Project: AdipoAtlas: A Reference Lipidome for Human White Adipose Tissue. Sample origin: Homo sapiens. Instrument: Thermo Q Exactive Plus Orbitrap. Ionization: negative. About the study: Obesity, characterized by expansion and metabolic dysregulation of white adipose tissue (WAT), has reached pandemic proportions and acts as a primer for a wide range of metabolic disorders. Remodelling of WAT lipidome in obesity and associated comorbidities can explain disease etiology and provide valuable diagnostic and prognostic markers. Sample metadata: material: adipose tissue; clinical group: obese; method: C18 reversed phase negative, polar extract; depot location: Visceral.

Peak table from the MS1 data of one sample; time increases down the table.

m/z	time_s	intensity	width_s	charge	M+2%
1323.933	1417	5.2e4	24	-	-
216.937	1417	4.5e4	7	-	-
160.976	1419	1.8e5	7	-	-
158.978	1419	1.2e6	16	-	-
205.014	1420	6.9e4	15	-	-
181.976	1420	4.0e4	6	-	-
1324.936	1423	4.4e4	24	1	-
1337.948	1429	5.3e4	9	1	-
181.976	1433	4.0e4	4	-	-
160.976	1434	1.8e5	19	-	-
860.847	1435	7.4e4	20	-	-
522.914	1435	5.4e4	30	-	-
636.828	1435	6.1e4	16	-	-
740.846	1435	5.8e4	21	-	-
854.830	1435	4.4e4	13	-	-
918.806	1435	3.9e4	12	-	-
657.889	1436	5.6e4	21	-	-
496.949	1436	3.8e4	23	-	-
263.877	1437	7.9e4	18	-	-
112.999	1437	4.3e4	12	-	-
588.898	1438	9.4e5	137	-	-
724.873	1438	2.7e5	22	-	-
714.844	1438	1.4e5	18	1	33
928.835	1438	5.0e4	18	-	-
656.885	1438	4.8e5	23	-	-
792.860	1438	1.4e5	19	-	-
782.831	1438	8.6e4	18	-	-
594.843	1438	5.0e4	19	-	-
850.819	1438	4.7e4	18	-	-
708.826	1438	4.3e4	18	-	-
808.834	1438	3.7e4	17	-	-
265.875	1440	4.1e4	16	-	-
662.830	1440	4.0e4	16	-	-
181.976	1442	3.8e4	5	-	-
160.976	1443	1.9e5	6	-	-
128.035	1443	7.4e4	445	-	-
181.976	1446	3.8e4	4	-	-
204.124	1448	1.4e5	19	-	-
181.976	1450	3.9e4	4	-	-
205.014	1451	9.0e4	20	-	-
138.987	1451	6.4e4	16	-	-
104.021	1451	6.6e4	21	-	-
160.976	1452	2.1e5	8	-	-
105.017	1452	1.4e5	21	-	-
187.942	1452	9.2e4	473	-	-
204.017	1453	6.9e4	18	-	-
139.007	1455	3.1e5	374	1	-
181.976	1455	4.3e4	8	-	-
762.600	1456	4.3e4	21	-	-
526.855	1460	6.0e4	25	-	-
761.597	1460	6.7e4	34	-	-
115.921	1462	3.4e5	15	-	-
648.853	1464	6.8e4	20	-	-
928.835	1464	4.8e4	19	-	-
434.862	1465	4.9e4	24	-	-
656.885	1466	5.0e5	22	-	-
724.873	1466	2.7e5	21	-	-
860.847	1466	9.1e4	20	-	-
640.839	1466	6.7e4	21	-	-
702.878	1466	6.6e4	20	-	-
850.818	1466	6.3e4	18	-	-
522.914	1466	5.2e4	24	-	-
594.854	1466	4.9e4	24	1	-
662.830	1466	4.7e4	20	-	-
583.884	1466	3.9e4	21	-	-
638.824	1466	3.8e4	17	-	-
160.976	1467	2.1e5	17	-	-
432.865	1467	7.0e4	24	-	-
420.900	1468	4.5e4	23	-	-
443.897	1468	4.1e4	22	-	-
568.840	1469	7.7e4	20	-	-
570.837	1469	5.3e4	19	-	-
181.976	1469	4.0e4	4	-	-
636.828	1470	5.6e4	20	-	-
578.869	1471	3.4e5	22	1	34
646.856	1471	2.2e5	21	1	-
792.860	1471	1.7e5	20	-	-
718.855	1471	1.3e5	21	-	-
589.901	1471	1.1e5	22	1	-
782.831	1471	9.5e4	21	-	-
263.877	1471	8.5e4	18	-	-
572.852	1471	8.3e4	22	-	-
594.843	1471	6.1e4	20	-	-
657.889	1471	6.0e4	22	-	-
704.815	1471	5.0e4	17	-	-
725.876	1471	4.4e4	19	-	-
784.827	1471	3.9e4	12	-	-
158.975	1471	5.2e5	18	-	-
510.881	1471	4.5e5	24	-	-
115.921	1471	3.8e5	17	-	-
714.844	1471	1.5e5	19	-	-
708.826	1471	5.6e4	19	-	-
265.875	1471	4.8e4	18	-	-
488.887	1471	4.6e4	22	-	-
101.934	1471	3.9e4	21	-	-
604.872	1472	1.5e5	23	-	-
537.900	1472	7.8e4	21	-	-
500.853	1472	7.7e4	23	-	-
112.999	1472	4.0e4	16	-	-
499.917	1472	3.9e4	21	-	-
